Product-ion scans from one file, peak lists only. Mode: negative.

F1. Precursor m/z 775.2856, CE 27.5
MZ: 96.9602 291.0910 292.0946
Intensity: 100 69 6

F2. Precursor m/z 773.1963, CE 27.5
MZ: 59.0138 96.9601 225.1132 305.0700 306.0729
Intensity: 20 65 21 100 9

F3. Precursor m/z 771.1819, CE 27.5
MZ: 79.9572 87.0452 96.9602 227.1288 307.0857 308.0888
Intensity: 4 16 87 5 100 8

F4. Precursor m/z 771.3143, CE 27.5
MZ: 61.9884 78.9591 79.9574 96.9602 96.9696
Intensity: 4 20 4 100 27

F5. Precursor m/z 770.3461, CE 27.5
MZ: 61.9884
Intensity: 100

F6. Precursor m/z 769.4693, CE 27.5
MZ: 61.9883 70.0781 80.9652 82.9612 95.0504 139.0403 166.0271 180.0430 353.2492 371.2221 397.2384 398.2412
Intensity: 4 7 10 9 4 15 5 4 5 3 100 19

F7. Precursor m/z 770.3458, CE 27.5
MZ: 61.9884
Intensity: 100

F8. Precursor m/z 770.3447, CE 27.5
MZ: 61.9883 770.3375
Intensity: 100 3

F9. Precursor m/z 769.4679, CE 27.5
MZ: 61.9883 80.9652 82.9610 107.0500 109.0658 123.0449 125.0242 151.0402 152.0474 153.0557 179.0352 180.0432 193.0502 194.0585 207.0659 289.1444 341.2482 383.2228 384.2292 385.2383 386.2415 519.2712
Intensity: 83 15 14 4 5 4 4 12 4 13 10 17 5 8 12 6 10 82 37 100 14 4

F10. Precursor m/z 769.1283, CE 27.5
MZ: 59.0138 96.9602 225.1132 300.9995 305.0701 306.0737
Intensity: 21 63 23 8 100 7

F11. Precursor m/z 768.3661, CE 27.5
MZ: 61.9883
Intensity: 100

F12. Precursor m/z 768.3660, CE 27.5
MZ: 61.9883
Intensity: 100

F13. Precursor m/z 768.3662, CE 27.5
MZ: 61.9883 96.9602 209.1184
Intensity: 100 8 5

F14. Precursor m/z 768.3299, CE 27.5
MZ: 61.9883
Intensity: 100

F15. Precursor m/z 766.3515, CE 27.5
MZ: 61.9884
Intensity: 100

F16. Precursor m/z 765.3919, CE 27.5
MZ: 57.9755 59.0138 60.9931 61.9884 72.9930 83.0503 88.9883 96.9601 125.0246 209.1185 210.1222 227.1292 253.0930
Intensity: 4 4 5 52 5 5 18 5 4 100 10 12 5

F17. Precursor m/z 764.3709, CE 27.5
MZ: 61.9883
Intensity: 100

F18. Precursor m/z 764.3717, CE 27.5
MZ: 61.9884 88.9882
Intensity: 100 4

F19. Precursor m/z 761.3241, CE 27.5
MZ: 60.9931 61.9883 88.9881
Intensity: 18 4 100

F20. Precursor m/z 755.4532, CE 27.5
MZ: 80.9650 111.0453 125.0244 135.0453 153.0559 180.0425 341.2502 385.2388 386.2427
Intensity: 3 3 4 3 17 3 3 100 11

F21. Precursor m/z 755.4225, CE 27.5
MZ: 83.0503 111.0816 163.1132 197.1184 209.1183 210.1218 211.1340 227.1289 235.0820 253.0930 291.1970 309.2072
Intensity: 5 4 3 19 100 7 3 10 4 11 6 26

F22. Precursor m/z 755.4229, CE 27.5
MZ: 59.0139 61.9883 71.0139 83.0502 163.1131 171.1028 209.1185 210.1220 211.1341 227.1290 251.1651 253.0930 291.1967 292.2005 309.2075
Intensity: 4 4 3 4 4 24 100 7 21 16 4 9 31 4 5

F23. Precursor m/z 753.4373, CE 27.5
MZ: 78.9591 79.9575 80.9652 81.0346 94.9808 125.0245 152.0115 164.9862 225.0073 255.2334 339.2323 383.2230 384.2280 709.3753
Intensity: 9 5 24 5 7 8 4 5 10 5 7 100 11 4

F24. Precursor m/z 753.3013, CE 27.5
MZ: 61.9883 71.0138 78.9860 79.9574 80.9652 94.9809 96.9601 122.9761 134.9760 148.9915 152.9863 164.9862 206.9968 225.0073 341.0550 425.1496 509.1677 609.2227 651.2712 735.2902 736.2958 753.3016
Intensity: 47 9 6 100 85 16 7 9 6 7 7 12 11 33 9 7 8 4 7 39 10 44

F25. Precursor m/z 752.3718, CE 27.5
MZ: 61.9884
Intensity: 100

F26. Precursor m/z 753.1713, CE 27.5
MZ: 61.9884 79.9573 80.9654 96.9602 107.0139 125.0246 137.0246 151.0040 178.9989 214.0274 242.0220 259.0244 270.0170 271.0248 287.0201 316.0225 317.0294 435.1331 479.0832 673.2138 674.2169 753.1713
Intensity: 100 5 4 94 4 5 6 15 12 5 5 5 7 34 20 99 43 23 8 49 9 36

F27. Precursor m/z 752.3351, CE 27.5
MZ: 61.9884
Intensity: 100

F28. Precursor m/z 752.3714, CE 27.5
MZ: 61.9883
Intensity: 100

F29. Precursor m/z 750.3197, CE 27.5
MZ: 61.9883
Intensity: 100

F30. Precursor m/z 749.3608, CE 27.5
MZ: 61.9884 72.9932 75.0088 88.9881 209.1184 210.1219 227.1291 253.0927 659.3645
Intensity: 13 5 100 7 69 5 12 5 7

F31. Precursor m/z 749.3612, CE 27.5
MZ: 61.9883 72.9931 75.0088 88.9881 169.0145 209.1184 210.1214 227.1287 253.0930 659.3646 660.3687
Intensity: 18 5 100 8 3 73 4 13 5 17 4

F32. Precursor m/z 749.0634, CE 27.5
MZ: 229.0139 299.9913 300.9990 302.0021 333.1366 447.0569 448.0595
Intensity: 3 48 100 8 5 44 6

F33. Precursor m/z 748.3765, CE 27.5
MZ: 61.9883
Intensity: 100

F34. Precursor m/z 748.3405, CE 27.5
MZ: 61.9883
Intensity: 100

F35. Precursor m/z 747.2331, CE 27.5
MZ: 61.9883 120.9966
Intensity: 5 100

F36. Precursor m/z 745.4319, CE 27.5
MZ: 59.0139 85.0295 113.0246 113.0607 125.0244 139.0401 141.0557 329.1757 355.2285 371.2591 373.2367 415.2494 416.2529
Intensity: 3 4 4 4 5 4 9 18 4 4 5 100 16

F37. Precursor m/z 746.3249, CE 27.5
MZ: 59.0138 61.9883 71.0138 88.9882 101.0245 107.0139 123.0090 125.0245 139.0040 140.0115 151.0039 169.0143 209.1182 683.3286 684.3328
Intensity: 3 28 4 12 3 4 15 22 3 3 9 26 4 100 23

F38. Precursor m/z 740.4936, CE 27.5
MZ: 61.9883
Intensity: 100

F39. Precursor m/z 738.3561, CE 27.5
MZ: 61.9883
Intensity: 100

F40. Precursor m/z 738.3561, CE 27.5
MZ: 61.9883
Intensity: 100

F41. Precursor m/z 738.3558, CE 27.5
MZ: 61.9883
Intensity: 100

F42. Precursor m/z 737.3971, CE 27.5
MZ: 61.9883 209.1183 227.1291
Intensity: 100 29 4

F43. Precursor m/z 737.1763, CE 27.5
MZ: 61.9883 71.0138 78.9858 79.9574 80.9652 94.9809 96.9602 134.9761 148.9914 151.0038 152.9866 164.9865 209.1178 225.0076 255.0298 271.0245 300.0276 301.0353 435.1330 463.0881 657.2180 737.1758
Intensity: 14 7 6 17 60 14 100 6 7 8 5 13 5 22 10 17 38 39 36 5 15 30

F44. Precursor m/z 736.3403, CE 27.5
MZ: 61.9883
Intensity: 100

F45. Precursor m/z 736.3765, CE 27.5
MZ: 61.9883
Intensity: 100

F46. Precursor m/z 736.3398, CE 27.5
MZ: 61.9883
Intensity: 100

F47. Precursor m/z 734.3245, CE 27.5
MZ: 61.9883
Intensity: 100

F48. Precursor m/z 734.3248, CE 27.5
MZ: 61.9883 107.0139 123.0089 125.0245 139.0034 140.0115 151.0035 168.0059 169.0143 211.0249 271.0464 671.3284 672.3325
Intensity: 17 4 12 23 4 4 8 4 25 6 5 100 19

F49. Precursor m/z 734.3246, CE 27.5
MZ: 61.9883
Intensity: 100

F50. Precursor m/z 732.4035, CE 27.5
MZ: 61.9883
Intensity: 100

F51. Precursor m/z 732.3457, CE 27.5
MZ: 61.9884
Intensity: 100

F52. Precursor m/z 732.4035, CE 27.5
MZ: 61.9883
Intensity: 100

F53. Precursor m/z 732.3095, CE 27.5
MZ: 61.9884
Intensity: 100

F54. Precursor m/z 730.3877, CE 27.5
MZ: 61.9884
Intensity: 100

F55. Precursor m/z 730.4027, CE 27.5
MZ: 61.9883
Intensity: 100

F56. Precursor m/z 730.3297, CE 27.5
MZ: 61.9883
Intensity: 100

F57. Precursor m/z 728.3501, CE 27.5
MZ: 61.9883
Intensity: 100

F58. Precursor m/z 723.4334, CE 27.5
MZ: 83.0503 163.1131 209.1184 210.1220 227.1290 253.0929 277.2173 278.2207
Intensity: 4 4 100 7 10 7 49 5

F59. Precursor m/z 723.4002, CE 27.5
MZ: 71.0136 78.9592 78.9858 79.9574 80.9652 87.0090 94.9808 96.9601 97.0296 101.0245 106.9806 122.9756 125.0246 134.9758 148.9907 152.9861 164.9859 206.9963 225.0076 425.2280 682.9624 723.3986
Intensity: 7 3 6 10 81 3 17 3 3 3 4 5 4 7 4 8 14 3 19 3 3 100

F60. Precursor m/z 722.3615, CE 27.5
MZ: 61.9884 123.0090 125.0246 139.0037 151.0038 169.0143 659.3646 660.3680
Intensity: 31 12 16 4 7 16 100 23

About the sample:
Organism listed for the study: Syzygium hancei
Acquired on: Q Exactive
Study: Reference metabolome of Syzygium hancei, several tissues, redundant spectra removed
